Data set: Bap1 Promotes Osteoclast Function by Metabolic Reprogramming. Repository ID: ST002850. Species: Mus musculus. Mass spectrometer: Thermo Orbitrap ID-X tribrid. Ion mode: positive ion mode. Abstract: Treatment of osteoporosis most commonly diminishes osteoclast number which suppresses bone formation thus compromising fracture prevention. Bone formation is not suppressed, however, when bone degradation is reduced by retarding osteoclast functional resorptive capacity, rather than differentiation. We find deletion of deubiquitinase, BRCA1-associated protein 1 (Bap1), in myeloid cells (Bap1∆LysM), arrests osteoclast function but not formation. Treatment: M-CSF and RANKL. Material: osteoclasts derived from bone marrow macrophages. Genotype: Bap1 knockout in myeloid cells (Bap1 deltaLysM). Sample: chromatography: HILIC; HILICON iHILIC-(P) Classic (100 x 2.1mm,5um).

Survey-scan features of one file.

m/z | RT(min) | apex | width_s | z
255.064 | 6.44 | 2.7e4 | 11 | -
263.050 | 6.44 | 1.9e4 | 16 | -
459.267 | 6.44 | 1.8e4 | 18 | -
102.129 | 6.44 | 1.7e4 | 9 | -
298.097 | 6.44 | 1.5e4 | 29 | -
262.140 | 6.44 | 1.5e4 | 7 | -
174.078 | 6.44 | 1.5e4 | 20 | -
131.082 | 6.44 | 1.1e4 | 20 | -
145.097 | 6.44 | 8.9e3 | 22 | -
399.129 | 6.47 | 9.0e4 | 9 | -
540.099 | 6.47 | 6.4e4 | 9 | -
130.061 | 6.47 | 2.6e4 | 9 | -
343.719 | 6.47 | 2.2e4 | 9 | -
196.133 | 6.47 | 2.0e4 | 335 | -
123.067 | 6.47 | 1.6e4 | 18 | -
374.215 | 6.47 | 1.1e4 | 13 | -
146.081 | 6.47 | 1.1e4 | 11 | -
680.480 | 6.47 | 8.3e3 | 13 | -
431.119 | 6.50 | 1.4e5 | 9 | -
238.045 | 6.50 | 1.2e5 | 9 | -
483.292 | 6.50 | 7.6e4 | 7 | -
194.102 | 6.50 | 6.5e4 | 13 | -
276.155 | 6.50 | 6.0e4 | 9 | -
428.261 | 6.50 | 5.1e4 | 7 | -
427.151 | 6.50 | 3.4e4 | 7 | -
204.111 | 6.50 | 2.7e4 | 9 | -
175.119 | 6.50 | 2.7e4 | 9 | -
320.037 | 6.50 | 2.2e4 | 7 | -
234.077 | 6.50 | 2.1e4 | 9 | -
118.065 | 6.50 | 1.9e4 | 102 | -
195.003 | 6.50 | 1.7e4 | 14 | -
165.113 | 6.50 | 1.6e4 | 129 | -
144.066 | 6.50 | 1.5e4 | 14 | -
111.067 | 6.50 | 1.3e4 | 32 | -
190.107 | 6.50 | 1.2e4 | 29 | -
148.087 | 6.50 | 1.2e4 | 23 | -
430.241 | 6.50 | 1.0e4 | 18 | -
151.061 | 6.50 | 9.5e3 | 30 | -
139.050 | 6.50 | 9.5e3 | 14 | -
125.090 | 6.50 | 8.2e3 | 29 | -
235.634 | 6.50 | 8.2e3 | 11 | -
191.066 | 6.53 | 1.7e5 | 9 | -
402.235 | 6.53 | 6.0e4 | 7 | -
123.080 | 6.53 | 5.2e4 | 250 | -
276.119 | 6.53 | 4.1e4 | 7 | -
351.097 | 6.53 | 2.9e4 | 7 | -
241.049 | 6.53 | 2.7e4 | 9 | -
84.081 | 6.53 | 2.3e4 | 7 | -
950.819 | 6.53 | 2.0e4 | 7 | 3
130.086 | 6.53 | 1.6e4 | 18 | -
359.204 | 6.53 | 1.5e4 | 7 | -
112.076 | 6.53 | 1.0e4 | 20 | -
185.092 | 6.53 | 9.8e3 | 13 | -
141.066 | 6.53 | 6.7e3 | 31 | -
279.150 | 6.56 | 1.5e5 | 7 | 2
317.193 | 6.56 | 7.6e4 | 9 | -
472.749 | 6.56 | 4.8e4 | 9 | 2
361.183 | 6.56 | 3.4e4 | 7 | -
557.293 | 6.56 | 3.2e4 | 7 | -
950.930 | 6.56 | 1.7e4 | 11 | -
597.726 | 6.56 | 1.7e4 | 11 | -
252.108 | 6.56 | 1.6e4 | 7 | -
551.777 | 6.56 | 1.3e4 | 14 | -
239.139 | 6.56 | 1.3e4 | 32 | -
335.064 | 6.56 | 1.1e4 | 9 | -
137.096 | 6.56 | 1.0e4 | 102 | -
260.053 | 6.59 | 1.5e5 | 11 | 1
162.112 | 6.59 | 7.0e4 | 7 | -
204.123 | 6.59 | 1.8e4 | 5 | -
242.042 | 6.59 | 1.8e4 | 7 | -
126.055 | 6.62 | 1.8e4 | 34 | -
203.007 | 6.62 | 9.1e3 | 20 | -
571.320 | 6.62 | 5.3e3 | 9 | -
146.980 | 6.65 | 1.6e5 | 59 | -
227.114 | 6.65 | 9.6e4 | 11 | 1
158.154 | 6.65 | 7.0e4 | 18 | 1
389.113 | 6.65 | 5.6e4 | 18 | -
176.103 | 6.65 | 2.4e4 | 11 | -
227.187 | 6.65 | 2.3e4 | 16 | -
159.076 | 6.65 | 1.5e4 | 12 | -
577.748 | 6.65 | 1.4e4 | 11 | -
612.074 | 6.65 | 1.4e4 | 12 | -
200.176 | 6.65 | 1.3e4 | 14 | -
531.864 | 6.65 | 1.3e4 | 12 | -
141.114 | 6.65 | 9.7e3 | 18 | -
337.125 | 6.65 | 9.1e3 | 14 | -
598.228 | 6.65 | 8.5e3 | 7 | -
540.834 | 6.65 | 7.8e3 | 14 | -
332.331 | 6.65 | 7.4e3 | 14 | -
171.149 | 6.65 | 5.4e3 | 11 | -
612.814 | 6.65 | 5.3e3 | 9 | -
98.984 | 6.68 | 1.7e5 | 30 | -
416.860 | 6.68 | 1.4e5 | 12 | 1
116.011 | 6.68 | 6.9e4 | 9 | -
196.961 | 6.68 | 5.5e4 | 9 | -
534.636 | 6.68 | 4.5e4 | 11 | 3
392.915 | 6.68 | 3.7e4 | 9 | -
507.918 | 6.68 | 3.4e4 | 9 | -
409.941 | 6.68 | 3.0e4 | 9 | -
294.938 | 6.68 | 3.0e4 | 9 | -
433.887 | 6.68 | 2.4e4 | 14 | -
311.965 | 6.68 | 2.3e4 | 9 | -
605.895 | 6.68 | 2.3e4 | 9 | -
490.892 | 6.68 | 2.2e4 | 9 | -
400.901 | 6.68 | 2.1e4 | 11 | -
213.988 | 6.68 | 1.8e4 | 9 | -
703.872 | 6.68 | 1.7e4 | 7 | -
514.837 | 6.68 | 1.6e4 | 12 | -
588.869 | 6.68 | 1.5e4 | 7 | -
801.849 | 6.68 | 1.0e4 | 7 | -
414.897 | 6.68 | 9.2e3 | 11 | -
357.934 | 6.68 | 8.5e3 | 7 | -
210.087 | 6.68 | 7.8e3 | 7 | -
136.112 | 6.68 | 7.5e3 | 16 | -
218.943 | 6.68 | 7.2e3 | 9 | -
430.862 | 6.68 | 7.2e3 | 11 | -
328.162 | 6.68 | 4.6e3 | 11 | -
489.115 | 6.71 | 1.1e5 | 11 | 1
336.894 | 6.71 | 6.6e4 | 14 | -
414.884 | 6.71 | 3.2e4 | 12 | -
768.122 | 6.71 | 3.1e4 | 11 | -
629.841 | 6.71 | 8.5e3 | 11 | -
482.176 | 6.71 | 7.4e3 | 7 | -
259.957 | 6.71 | 6.5e3 | 12 | -
256.928 | 6.71 | 5.7e3 | 9 | -
237.911 | 6.71 | 5.3e3 | 16 | -
353.921 | 6.71 | 5.3e3 | 11 | -
131.048 | 6.71 | 4.9e3 | 16 | -
102.129 | 6.71 | 4.8e3 | 9 | -
431.073 | 6.74 | 4.1e4 | 9 | -
284.053 | 6.74 | 2.8e4 | 11 | -
130.159 | 6.74 | 2.6e4 | 133 | -
410.725 | 6.74 | 2.5e4 | 12 | 2
308.064 | 6.74 | 1.7e4 | 7 | -
505.262 | 6.74 | 1.3e4 | 11 | -
560.079 | 6.74 | 1.2e4 | 9 | -
302.064 | 6.74 | 1.1e4 | 9 | -
289.187 | 6.74 | 8.1e3 | 11 | -
87.092 | 6.74 | 4.9e3 | 18 | -
343.123 | 6.74 | 4.1e3 | 12 | -
124.087 | 6.77 | 8.9e4 | 52 | -
438.842 | 6.77 | 1.4e4 | 14 | -
141.102 | 6.77 | 5.5e3 | 16 | -
204.087 | 6.80 | 8.2e4 | 11 | -
625.116 | 6.80 | 6.5e4 | 9 | 1
116.143 | 6.80 | 6.1e4 | 52 | -
630.071 | 6.80 | 1.8e4 | 13 | -
405.010 | 6.80 | 1.1e4 | 7 | -
67.566 | 6.80 | 9.8e3 | 7 | -
349.054 | 6.83 | 5.1e4 | 9 | -
221.077 | 6.83 | 4.6e4 | 11 | -
336.140 | 6.83 | 3.0e4 | 11 | -
137.046 | 6.83 | 2.9e4 | 9 | -
498.220 | 6.83 | 2.6e4 | 9 | -
213.046 | 6.83 | 1.8e4 | 9 | -
138.055 | 6.83 | 1.4e4 | 16 | -
292.114 | 6.83 | 1.4e4 | 13 | -
482.198 | 6.83 | 1.4e4 | 7 | -
543.968 | 6.83 | 1.2e4 | 9 | -
135.055 | 6.83 | 4.4e3 | 7 | -
147.076 | 6.86 | 9.7e4 | 22 | -
116.071 | 6.86 | 4.5e4 | 113 | -
115.123 | 6.86 | 3.0e4 | 27 | -
133.074 | 6.86 | 1.5e4 | 11 | -
168.065 | 6.86 | 9.4e3 | 38 | -
262.103 | 6.89 | 5.9e4 | 11 | -
130.050 | 6.89 | 5.8e4 | 37 | -
164.008 | 6.89 | 5.1e4 | 11 | -
749.282 | 6.89 | 2.5e4 | 13 | 1
343.209 | 6.89 | 1.9e4 | 13 | -
299.970 | 6.89 | 1.1e4 | 9 | -
227.187 | 6.89 | 1.1e4 | 16 | -
186.113 | 6.89 | 7.8e3 | 13 | -
168.077 | 6.89 | 7.5e3 | 20 | -
212.128 | 6.89 | 7.1e3 | 23 | -
422.979 | 6.89 | 6.9e3 | 9 | -
257.149 | 6.89 | 5.9e3 | 15 | -
135.092 | 6.89 | 4.8e3 | 13 | -
756.174 | 6.92 | 1.5e5 | 7 | 1
335.074 | 6.92 | 1.5e5 | 9 | 1
274.092 | 6.92 | 9.3e4 | 9 | 1
315.203 | 6.92 | 5.6e4 | 11 | 1
292.103 | 6.92 | 5.0e4 | 9 | -
424.065 | 6.92 | 4.8e4 | 7 | -
637.137 | 6.92 | 3.8e4 | 9 | 1
68.350 | 6.92 | 3.6e4 | 7 | -
68.351 | 6.92 | 3.6e4 | 7 | -
428.176 | 6.92 | 3.2e4 | 9 | -
207.124 | 6.92 | 2.8e4 | 127 | -
305.027 | 6.92 | 2.4e4 | 9 | -
172.072 | 6.92 | 2.4e4 | 9 | -
476.093 | 6.92 | 2.4e4 | 7 | -
310.835 | 6.92 | 1.9e4 | 9 | -
535.791 | 6.92 | 1.6e4 | 9 | -
380.191 | 6.92 | 1.3e4 | 13 | -
262.153 | 6.92 | 1.0e4 | 9 | -
353.114 | 6.92 | 1.0e4 | 13 | -
158.081 | 6.92 | 9.6e3 | 24 | -
296.116 | 6.92 | 9.6e3 | 17 | -
175.071 | 6.92 | 7.2e3 | 18 | -
